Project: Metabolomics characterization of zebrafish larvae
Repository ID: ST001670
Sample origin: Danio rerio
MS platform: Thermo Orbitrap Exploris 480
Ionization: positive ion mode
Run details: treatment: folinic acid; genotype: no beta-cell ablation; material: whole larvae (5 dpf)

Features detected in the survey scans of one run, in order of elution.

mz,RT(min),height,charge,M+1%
260.186,6.15,3.3e5,1,18
284.122,6.15,2.8e5,-,-
84.948,6.15,1.0e5,-,-
160.097,6.15,8.2e4,-,-
178.053,6.16,4.3e5,-,-
318.081,6.16,2.7e5,-,-
141.999,6.16,2.6e5,-,-
194.067,6.16,2.0e5,-,-
541.264,6.16,1.9e5,1,32
526.154,6.16,1.8e5,-,-
160.043,6.16,1.6e5,-,-
159.113,6.16,1.1e5,-,-
169.067,6.16,1.1e5,-,-
398.191,6.16,1.1e5,-,-
280.140,6.16,7.8e4,-,-
326.378,6.17,6.8e5,1,23
166.086,6.17,4.3e5,1,11
170.075,6.17,1.1e5,-,-
430.265,6.17,1.1e5,-,-
578.338,6.17,1.1e5,-,-
408.252,6.17,9.8e4,-,-
215.062,6.17,8.8e4,-,-
142.086,6.17,8.4e4,-,-
195.123,6.17,8.3e4,-,-
446.260,6.18,5.0e5,1,25
252.127,6.18,4.8e5,-,-
490.286,6.18,2.9e5,-,-
328.197,6.18,2.2e5,-,-
534.313,6.18,1.9e5,-,-
407.189,6.18,1.4e5,-,-
342.212,6.18,1.4e5,-,-
539.248,6.18,1.3e5,-,-
518.317,6.18,1.0e5,-,-
90.055,6.18,8.9e4,-,-
134.027,6.19,8.0e5,-,-
231.084,6.19,7.5e5,-,-
244.201,6.19,5.7e5,-,-
184.097,6.19,5.3e5,-,-
302.305,6.19,3.6e5,1,25
228.138,6.19,3.5e5,-,-
363.163,6.19,3.0e5,-,-
262.111,6.19,2.7e5,-,-
447.151,6.19,2.6e5,1,36
646.416,6.19,2.5e5,1,24
221.115,6.19,1.7e5,-,-
232.149,6.19,1.6e5,-,-
238.049,6.19,1.6e5,-,-
284.170,6.19,1.6e5,-,-
194.124,6.19,1.3e5,-,-
366.133,6.19,1.2e5,-,-
355.207,6.19,1.1e5,-,-
164.038,6.19,9.6e4,-,-
227.135,6.19,8.3e4,-,-
275.110,6.21,7.0e5,1,17
377.146,6.21,5.9e5,1,25
226.128,6.21,5.4e5,-,-
212.135,6.21,3.6e5,-,-
360.363,6.21,3.3e5,1,26
364.099,6.21,2.3e5,-,-
298.097,6.21,2.2e5,-,-
358.368,6.21,2.2e5,-,-
341.181,6.21,1.9e5,-,-
286.140,6.21,1.9e5,-,-
154.043,6.21,1.8e5,-,-
298.186,6.21,1.6e5,-,-
346.088,6.21,1.5e5,-,-
176.092,6.21,1.5e5,-,-
254.160,6.21,1.5e5,-,-
235.118,6.21,1.4e5,-,-
240.144,6.21,1.2e5,-,-
392.128,6.21,1.1e5,-,-
258.169,6.21,1.1e5,-,-
416.152,6.21,1.0e5,-,-
393.214,6.21,1.0e5,-,-
233.113,6.21,9.4e4,-,-
139.050,6.22,8.1e5,-,-
405.177,6.22,5.5e5,1,23
289.158,6.22,4.6e5,1,20
330.060,6.22,3.9e5,-,-
344.075,6.22,3.7e5,-,-
489.231,6.22,2.4e5,-,-
187.057,6.22,2.2e5,-,-
289.139,6.22,1.6e5,-,-
87.027,6.22,1.3e5,-,-
370.087,6.22,1.3e5,-,-
291.235,6.22,1.2e5,-,-
362.207,6.22,1.1e5,-,-
127.033,6.22,1.1e5,-,-
169.061,6.22,1.1e5,-,-
311.182,6.22,9.9e4,-,-
258.054,6.22,9.7e4,-,-
294.155,6.22,8.6e4,-,-
403.164,6.22,8.4e4,-,-
189.087,6.22,8.0e4,-,-
156.077,6.23,6.2e5,-,-
262.038,6.23,5.1e5,-,-
457.145,6.23,3.8e5,1,21
216.044,6.23,3.7e5,-,-
399.260,6.23,3.2e5,-,-
172.072,6.23,2.8e5,-,-
704.274,6.23,2.8e5,-,-
182.102,6.23,2.7e5,-,-
330.130,6.23,2.6e5,-,-
284.331,6.23,2.6e5,-,-
205.071,6.23,2.0e5,-,-
165.076,6.23,1.8e5,-,-
88.022,6.23,1.5e5,-,-
203.103,6.23,1.4e5,-,-
182.067,6.23,1.2e5,-,-
292.049,6.23,1.1e5,-,-
329.128,6.23,1.1e5,-,-
372.135,6.23,1.1e5,-,-
346.311,6.23,1.1e5,-,-
182.081,6.23,1.0e5,-,-
278.106,6.23,9.9e4,-,-
153.041,6.23,9.2e4,-,-
86.060,6.23,8.1e4,-,-
133.072,6.23,7.9e4,-,-
159.058,6.24,6.8e5,-,-
379.159,6.24,4.5e5,1,18
192.069,6.24,3.5e5,-,-
281.161,6.24,3.3e5,-,-
368.352,6.24,2.5e5,-,-
416.251,6.24,2.1e5,-,-
304.300,6.24,1.8e5,-,-
443.286,6.24,1.8e5,-,-
212.067,6.24,1.8e5,-,-
496.340,6.24,1.8e5,-,-
302.117,6.24,1.7e5,-,-
310.083,6.24,1.5e5,-,-
459.129,6.24,1.4e5,-,-
275.171,6.24,1.4e5,-,-
342.337,6.24,1.3e5,-,-
252.038,6.24,1.1e5,-,-
72.026,6.24,1.0e5,-,-
372.347,6.24,1.0e5,-,-
374.203,6.24,9.4e4,-,-
209.201,6.24,9.3e4,-,-
644.401,6.24,9.2e4,-,-
340.150,6.24,9.1e4,-,-
201.087,6.24,7.8e4,-,-
127.073,6.24,7.7e4,-,-
332.108,6.24,7.7e4,-,-
342.239,6.25,6.4e5,1,20
200.092,6.25,3.4e5,-,-
267.134,6.25,3.3e5,1,20
319.246,6.25,3.0e5,-,-
402.358,6.25,2.7e5,1,27
227.102,6.25,2.3e5,-,-
299.105,6.25,2.1e5,-,-
312.155,6.25,2.1e5,-,-
304.226,6.25,2.1e5,-,-
196.064,6.25,1.9e5,-,-
373.321,6.25,1.9e5,-,-
316.223,6.25,1.8e5,-,-
508.277,6.25,1.8e5,-,-
330.337,6.25,1.7e5,-,-
219.097,6.25,1.5e5,-,-
301.096,6.25,1.2e5,-,-
158.067,6.25,1.1e5,-,-
542.355,6.25,1.1e5,-,-
213.160,6.25,9.0e4,-,-
188.092,6.25,8.2e4,-,-
346.132,6.25,8.0e4,-,-
249.127,6.26,6.9e5,-,-
223.108,6.26,5.7e5,-,-
362.287,6.26,2.4e5,-,-
275.143,6.26,2.1e5,-,-
168.072,6.26,1.4e5,-,-
261.154,6.26,1.4e5,-,-
431.105,6.26,1.0e5,-,-
246.029,6.27,8.0e5,-,-
281.150,6.27,6.5e5,1,14
476.251,6.27,3.5e5,1,21
252.073,6.27,2.8e5,-,-
274.274,6.27,2.6e5,-,-
226.097,6.27,2.5e5,-,-
286.311,6.27,2.4e5,-,-
332.218,6.27,2.3e5,-,-
397.129,6.27,1.9e5,-,-
373.245,6.27,1.6e5,-,-
236.139,6.27,1.5e5,-,-
452.421,6.27,1.5e5,-,-
267.153,6.27,1.3e5,-,-
318.300,6.27,1.1e5,-,-
212.059,6.27,1.1e5,-,-
349.321,6.27,9.6e4,-,-
226.119,6.27,9.4e4,-,-
345.138,6.27,9.3e4,-,-
361.284,6.27,8.9e4,-,-
452.350,6.27,8.4e4,-,-
275.161,6.27,8.4e4,-,-
338.171,6.27,8.1e4,-,-
387.260,6.28,6.6e5,1,17
263.139,6.28,3.6e5,-,-
183.186,6.28,2.8e5,-,-
288.192,6.28,2.5e5,-,-
325.321,6.28,2.0e5,-,-
272.186,6.28,2.0e5,-,-
221.096,6.28,1.7e5,-,-
